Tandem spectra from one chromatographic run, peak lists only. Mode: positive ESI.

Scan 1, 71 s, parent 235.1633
105.086:172 117.147:131 119.139:224 131.152:313 133.105:166 139.045:170 144.087:114 147.086:389 149.083:108 151.103:160 157.105:406 159.109:999 161.129:224 165.117:141 175.095:843 176.093:307 179.054:110 185.082:516 187.170:96 189.133:831 189.943:186 191.118:773 193.096:405 203.094:430 207.050:469 215.082:104 217.129:395 218.956:149

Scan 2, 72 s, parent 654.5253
196.079:990 210.083:999 211.186:128 214.166:610 228.094:341 257.116:111 283.190:81 315.121:101 328.175:69 398.993:71 414.288:78 427.189:195 441.281:420 442.288:194 527.319:147 541.300:326 542.219:237 570.425:72 592.027:73 606.933:100 610.436:112 616.823:98 617.841:82 618.750:85 619.648:76 626.171:150 627.386:121 635.728:88

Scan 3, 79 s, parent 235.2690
117.065:82 119.046:82 121.125:73 131.114:196 133.107:132 135.034:81 139.075:170 144.161:195 147.111:344 151.083:150 157.059:260 159.124:836 161.111:175 165.069:99 175.105:538 176.073:286 179.059:201 185.079:484 187.981:60 189.130:999 189.926:66 191.104:704 193.072:231 203.104:574 205.124:135 207.151:390 217.084:215 218.971:157

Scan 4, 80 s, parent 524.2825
306.036:39 331.041:235 332.006:67 333.063:27 349.072:142 349.934:40 366.114:66 427.055:55 432.194:84 461.111:45 462.103:104 463.105:27 478.022:32 479.042:60 480.100:52 481.077:51 487.198:49 488.055:138 488.822:32 489.179:43 489.801:38 490.967:38 504.425:44 504.786:35 505.418:36 506.079:999 507.065:298 508.054:75

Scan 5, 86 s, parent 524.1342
270.052:22 306.157:30 331.001:144 332.089:76 333.076:47 347.043:23 348.073:25 349.049:293 350.110:74 366.053:94 367.120:24 432.179:21 460.068:33 461.176:33 462.030:27 462.256:26 470.011:45 477.147:22 478.112:34 480.046:31 486.983:29 488.095:154 489.024:46 499.391:26 505.115:23 506.073:999 507.075:224 508.071:29

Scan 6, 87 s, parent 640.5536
186.077:107 196.130:999 214.106:597 314.064:52 427.248:322 428.270:66 520.889:61 522.580:60 527.245:408 528.156:56 528.368:53 543.161:60 545.366:65 551.361:97 575.849:71 576.672:53 578.157:74 601.024:67 603.057:101 603.896:102 604.882:70 605.941:55 606.978:62 607.903:67 612.291:268 613.346:60 620.761:57 622.731:76

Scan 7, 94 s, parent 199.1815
121.005:135 135.046:249 136.959:85 138.959:88 152.053:80 158.053:160 163.091:999 165.022:203 176.993:89 179.060:258 181.055:373 191.116:95 194.244:86

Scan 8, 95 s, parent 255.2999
154.010:31 165.045:43 173.070:21 193.946:49 195.078:44 207.044:81 209.076:67 213.068:106 219.044:67 235.077:244 235.992:63 237.054:999 239.002:35 240.011:22

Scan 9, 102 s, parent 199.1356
107.017:106 134.115:128 135.101:347 141.084:184 156.909:204 159.003:574 163.056:902 177.991:175 179.186:511 180.140:295 181.051:999 181.803:130 185.084:163 186.961:131 196.241:139

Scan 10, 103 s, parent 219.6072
132.928:405 146.955:478 157.172:674 159.106:861 191.059:566 191.247:951 191.929:560 193.244:823 195.959:596 199.938:775 201.177:999 205.101:584 207.053:639 217.025:736

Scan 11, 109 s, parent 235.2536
131.111:205 133.131:120 139.058:94 140.992:103 144.079:129 147.135:314 151.138:225 157.105:259 159.126:999 161.131:266 165.074:139 173.064:76 174.113:104 175.131:750 176.141:213 179.097:104 185.043:604 189.140:905 189.995:221 191.108:545 193.127:220 203.070:679 205.065:151 207.096:355 215.075:121 217.082:308 219.075:167 223.182:72

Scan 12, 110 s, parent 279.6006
123.083:252 131.070:235 135.080:187 145.015:107 154.084:110 163.178:136 177.094:335 182.178:137 191.080:164 192.963:101 201.108:99 205.181:107 208.112:499 209.058:202 219.047:999 220.029:693 221.050:127 233.006:146 234.012:115 243.141:107 243.803:115 252.897:114 260.039:253 261.089:217 263.217:113 264.017:100 264.772:138 276.879:98

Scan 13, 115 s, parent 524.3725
207.989:20 286.041:28 303.103:25 330.066:27 331.015:154 332.069:77 333.034:34 348.066:62 349.055:215 350.081:71 350.993:29 366.089:157 367.086:36 433.266:24 460.064:49 470.097:27 488.100:137 489.109:37 506.071:999 507.055:250 508.099:327

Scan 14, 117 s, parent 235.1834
105.111:118 119.119:117 131.079:323 133.089:158 135.107:99 139.051:205 144.068:207 147.121:405 151.083:207 157.147:408 159.125:849 161.137:157 161.946:85 165.089:85 175.092:780 176.126:497 185.065:609 189.124:999 189.935:105 191.119:829 193.133:306 203.048:530 205.001:195 206.810:149 207.097:383 215.128:122 217.123:229 219.052:341

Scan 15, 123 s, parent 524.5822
160.069:27 206.007:32 286.031:50 314.096:26 330.042:61 331.004:78 332.107:57 348.051:47 348.998:110 350.089:79 366.024:65 367.085:24 432.130:50 461.131:24 470.128:30 477.158:28 478.487:20 480.193:36 488.092:93 490.077:90 499.488:24 504.917:40 506.093:398 507.071:100 508.095:999

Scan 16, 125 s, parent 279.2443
121.157:121 137.136:130 148.981:119 154.126:110 179.973:126 190.997:90 197.172:90 205.142:116 208.089:316 209.102:229 212.982:96 215.133:139 217.102:115 219.043:999 220.009:221 236.957:80 245.116:108 248.847:119 250.055:99 251.045:127 255.018:88 259.081:213 260.916:119 261.229:279 262.047:156 263.099:112 264.049:139 270.116:115

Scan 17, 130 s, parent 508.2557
142.083:20 314.099:38 330.079:39 331.008:273 332.010:126 333.026:35 347.063:22 348.062:66 349.034:295 350.069:163 351.096:45 366.066:52 444.095:42 446.099:48 447.064:29 454.103:69 462.130:22 464.126:42 472.086:83 473.071:37 490.072:999 491.091:248 492.054:42

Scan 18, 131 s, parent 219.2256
170.920:999 173.006:605 175.834:686 177.057:471 188.928:652 190.053:576 190.882:526 193.912:422 198.984:599 199.935:760 200.902:701

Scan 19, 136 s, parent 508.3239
314.092:32 321.056:28 330.105:33 331.032:331 332.046:108 333.031:40 348.043:29 349.052:300 350.069:180 351.024:27 366.079:37 444.089:38 446.103:37 454.078:32 462.162:31 464.147:34 472.095:105 473.108:43 490.105:999 491.060:280 492.052:36

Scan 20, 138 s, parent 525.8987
306.133:31 313.074:43 314.084:111 330.041:56 331.059:69 332.107:115 348.036:81 349.061:79 350.142:179 351.106:36 364.111:38 366.014:67 382.010:54 432.243:90 462.078:45 472.049:43 480.078:127 481.013:33 488.052:96 489.022:34 489.975:80 490.772:32 491.072:46 506.048:328 506.839:32 507.134:121 508.086:999 509.104:206

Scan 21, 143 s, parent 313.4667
109.065:178 137.084:190 138.135:207 148.053:230 151.160:202 173.126:293 197.116:283 219.991:194 235.004:175 238.856:264 240.254:314 252.005:511 257.181:691 267.015:234 273.051:329 275.985:169 277.140:245 282.106:170 294.092:326 295.898:294 296.232:999 301.251:177 306.084:184 306.754:205 308.826:165

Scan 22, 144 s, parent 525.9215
286.048:175 302.988:118 312.096:154 314.038:164 315.105:142 330.058:138 331.095:118 332.016:126 333.024:106 348.119:88 349.013:110 350.106:185 364.084:130 382.092:309 432.127:116 444.089:136 447.779:80 448.834:98 462.066:300 480.065:270 488.056:274 488.784:112 489.128:95 490.041:169 506.084:907 507.042:213 508.088:999 509.094:240

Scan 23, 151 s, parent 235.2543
119.119:109 131.133:338 133.104:165 138.999:189 141.072:126 144.121:165 147.117:366 151.119:125 157.073:382 159.120:999 161.073:90 165.172:80 173.070:87 175.114:622 176.070:296 179.076:290 185.085:477 189.108:956 189.909:116 191.130:846 193.053:244 201.039:63 203.082:646 205.080:140 207.139:422 215.942:103 217.082:353 218.992:250

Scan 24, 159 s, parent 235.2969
117.146:110 122.077:113 131.087:185 139.031:148 144.081:139 147.105:444 157.128:317 159.087:908 161.097:241 165.078:169 167.086:163 173.079:127 175.101:937 176.147:340 179.103:139 185.018:389 187.052:107 189.120:959 189.923:125 191.111:999 193.114:124 202.079:102 203.124:433 205.046:182 207.091:450 215.030:138 217.078:267 219.011:316

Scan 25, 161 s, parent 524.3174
271.196:140 315.099:128 350.040:148 382.042:146 425.072:147 432.191:415 433.022:124 434.022:155 457.840:133 461.168:177 462.112:262 463.051:153 464.113:220 470.049:161 476.194:186 479.994:394 485.124:125 486.708:132 488.018:426 489.018:205 489.893:380 500.423:182 504.201:210 505.127:131 506.042:999 507.010:362 507.417:144 508.085:439

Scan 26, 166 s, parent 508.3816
312.033:34 315.011:61 331.046:333 332.041:35 348.102:47 349.021:331 350.058:161 366.034:71 415.287:33 444.038:43 444.910:40 446.108:63 447.769:35 454.085:36 456.154:33 461.994:77 463.145:42 464.027:46 471.050:127 472.103:211 472.898:34 473.157:49 474.121:60 488.433:35 489.039:71 490.075:999 491.086:268 492.075:65

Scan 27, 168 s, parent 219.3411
118.022:208 121.137:352 143.981:437 162.991:205 170.954:429 175.996:206 177.043:271 191.067:999 193.971:401 198.090:320 198.983:260 201.224:376

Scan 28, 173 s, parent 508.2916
312.107:57 331.011:236 331.986:80 333.024:56 349.033:362 350.057:205 444.048:100 445.067:87 445.909:59 446.234:71 451.769:70 457.056:72 462.008:84 463.474:61 465.075:55 466.449:66 470.984:111 472.080:134 472.990:69 473.973:61 479.178:63 479.917:60 488.465:82 488.895:75 489.506:109 490.105:999 491.127:246 492.057:105

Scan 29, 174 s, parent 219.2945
113.076:398 135.032:485 143.984:449 147.066:550 159.024:372 170.918:559 176.877:741 189.024:609 190.869:609 193.920:602 199.990:364 201.119:999 203.144:884

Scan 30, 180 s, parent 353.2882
215.004:37 219.046:140 220.013:64 221.146:26 234.134:24 307.125:999 308.166:88 325.007:52 329.798:20 330.833:29 334.084:125 335.067:59 335.976:38 336.315:32

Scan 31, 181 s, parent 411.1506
162.106:500 190.014:711 191.010:143 213.097:999 277.051:253 283.143:923 284.097:192 289.037:378 297.155:165 325.079:163 334.061:192 336.204:213 344.047:170 349.094:151 350.016:187 350.997:150 365.011:178 366.030:239 367.148:242 369.325:135 382.033:858 383.046:471 383.902:171 391.122:289 392.077:233 392.978:474 394.117:137 395.016:318

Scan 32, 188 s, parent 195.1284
116.933:252 135.072:244 146.928:89 148.022:120 149.037:359 166.084:79 175.023:181 177.052:999 186.085:138 192.897:110

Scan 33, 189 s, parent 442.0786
378.055:27 379.116:22 405.949:137 407.020:64 421.986:69 422.934:39 423.967:999 424.998:247 425.973:33

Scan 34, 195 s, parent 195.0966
135.050:464 147.070:445 149.054:819 171.959:376 175.009:999 176.031:678 176.968:331 177.127:349 178.841:645 183.968:589 184.859:610 189.897:711 191.991:422

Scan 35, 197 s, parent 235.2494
105.129:149 119.111:143 131.096:204 136.029:118 144.083:214 147.113:558 151.078:163 157.105:741 159.093:999 161.100:123 167.138:83 173.095:92 175.112:816 176.113:398 179.137:175 185.102:568 189.103:872 189.985:225 191.108:831 193.140:431 203.033:753 205.011:109 207.075:406 215.115:169 215.986:92 217.080:354 219.020:301 222.053:90

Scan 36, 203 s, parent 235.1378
117.037:96 129.109:83 131.126:224 137.141:74 142.148:69 147.113:428 149.023:84 151.084:159 157.105:327 159.111:692 161.114:179 175.098:558 176.124:243 179.007:128 185.083:517 187.052:123 189.129:999 189.881:68 191.094:807 191.977:63 193.057:237 203.089:401 205.090:186 207.097:282 215.035:274 216.990:290 217.221:65 219.034:365

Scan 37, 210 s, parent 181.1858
123.059:55 139.114:280 146.987:75 161.127:84 161.961:131 163.061:999 164.053:53

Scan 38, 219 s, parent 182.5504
120.053:296 123.119:946 161.866:306 163.051:999 166.085:435 180.866:471

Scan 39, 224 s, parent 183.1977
109.138:180 113.147:28 119.120:720 121.112:132 123.087:999 125.020:71 129.067:96 137.061:147 139.104:158 147.072:301 159.959:50 163.135:298 167.891:29

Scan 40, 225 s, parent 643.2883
333.055:999 334.077:194 402.991:29 459.912:30 460.142:51 462.082:56 480.147:82 533.518:41 534.277:35 537.043:162 538.028:75 550.925:40 552.040:36 555.049:271 556.025:130 569.972:45 576.149:39 578.955:42 606.063:37 606.995:107 607.144:50 609.100:31 623.518:38 625.003:129 626.036:99 627.012:58 627.553:48 633.105:31

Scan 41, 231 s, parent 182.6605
107.042:625 109.050:115 117.075:103 121.047:460 122.842:76 123.070:487 125.014:111 133.960:86 135.024:291 137.080:95 139.960:89 142.010:296 161.058:118 162.073:137 163.089:999 164.052:73 170.182:107

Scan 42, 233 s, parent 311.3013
136.171:56 139.010:55 145.029:132 149.174:82 161.016:58 167.011:153 177.056:257 186.169:74 219.022:135 221.039:85 237.048:101 253.135:108 255.147:78 257.089:70 274.058:55 275.067:999 276.072:123 286.960:57 287.714:82 289.243:55 292.036:230 293.074:660 293.203:104 293.979:214 295.883:154 297.038:59 297.962:75 298.803:58

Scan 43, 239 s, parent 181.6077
107.112:81 117.022:164 161.176:160 161.959:84 163.031:999 172.084:140

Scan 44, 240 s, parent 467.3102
307.044:377 317.084:450 334.151:462 337.055:396 364.123:381 370.218:382 396.146:566 403.926:451 405.058:414 407.048:412 409.182:425 420.147:327 422.078:960 423.151:483 425.053:364 430.023:629 431.046:648 432.014:305 436.077:379 437.085:665 447.193:643 448.017:592 448.955:701 449.181:723 450.106:339 451.031:999 456.514:469 459.147:442

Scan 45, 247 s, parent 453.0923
199.006:53 209.170:44 258.976:57 274.993:64 276.909:85 295.066:192 296.107:65 304.984:66 314.679:52 318.169:41 347.040:139 362.999:44 365.005:384 393.214:143 401.115:43 402.147:56 421.018:47 425.839:44 426.044:58 428.334:41 433.125:928 434.152:312 435.050:999 436.022:229 437.001:49 440.803:48 442.059:72 445.067:63

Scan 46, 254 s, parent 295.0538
131.084:25 151.116:55 163.118:28 167.024:58 175.065:39 189.130:33 191.067:83 203.088:22 209.991:24 215.096:102 216.114:29 217.046:99 218.108:28 229.010:33 230.071:32 231.092:200 233.091:210 241.015:38 242.053:30 257.079:69 258.084:31 259.088:909 260.191:23 273.960:26 275.110:776 276.107:223 277.062:999 282.818:40

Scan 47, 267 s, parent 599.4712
249.991:375 362.064:480 390.028:368 407.094:348 437.116:482 438.028:527 439.142:563 455.023:860 467.939:580 511.071:370 515.984:560 517.016:419 519.023:820 535.139:435 536.006:928 537.102:349 551.026:555 553.119:428 555.132:590 561.996:931 563.069:650 564.136:713 565.996:367 579.383:475 579.925:508 581.154:999 583.069:344 589.145:443

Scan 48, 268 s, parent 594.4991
277.024:21 346.111:30 347.148:49 348.130:49 362.121:25 376.965:20 410.007:27 431.082:21 433.932:29 449.986:41 453.001:117 487.050:22 512.076:24 516.095:186 517.060:26 550.073:25 557.065:33 557.910:30 559.211:36 575.107:59 576.210:27 577.246:999 578.217:179 579.222:43 586.366:26 586.653:20

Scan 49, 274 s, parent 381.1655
131.070:86 147.028:85 159.042:425 160.069:118 161.087:140 175.038:429 176.030:519 188.021:128 189.014:409 189.977:83 207.003:241 285.995:100 289.017:91 291.077:90 307.011:603 308.084:85 317.016:425 318.040:92 319.009:75 335.019:599 336.072:100 345.017:274 353.038:297 354.017:90 362.992:999 364.003:306 370.046:93 372.072:97

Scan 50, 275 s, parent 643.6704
347.869:47 380.976:93 408.960:68 426.988:267 427.473:75 428.040:50 435.979:688 436.482:206 437.022:65 447.202:40 583.224:52 599.120:39 607.219:52 610.245:39 615.968:41 616.964:76 619.959:47 622.793:45 623.991:53 625.041:93 625.961:881 626.441:421 626.915:116 627.419:48 633.918:67 634.920:999 635.450:513 635.933:68

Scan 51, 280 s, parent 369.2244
131.085:54 133.060:34 147.103:33 148.977:56 159.057:181 160.065:79 161.037:56 175.064:36 177.060:148 187.004:80 191.008:390 191.944:46 202.996:88 214.966:106 287.051:36 291.053:82 305.019:171 306.032:59 307.998:34 315.012:999 316.002:207 323.069:125 324.063:48 333.050:675 334.053:164 350.153:33 351.054:314 352.093:84

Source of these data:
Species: Fungi
MS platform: amaZon X
Preparation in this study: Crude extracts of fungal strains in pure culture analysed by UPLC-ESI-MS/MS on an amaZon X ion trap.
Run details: method: UPLC-ESI-MS/MS, amaZon X; setting: root endosphere isolate; material: crude extract of pure fungal culture
Study: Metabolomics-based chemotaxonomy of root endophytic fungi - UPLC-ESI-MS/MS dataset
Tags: Endophytes, Fungi
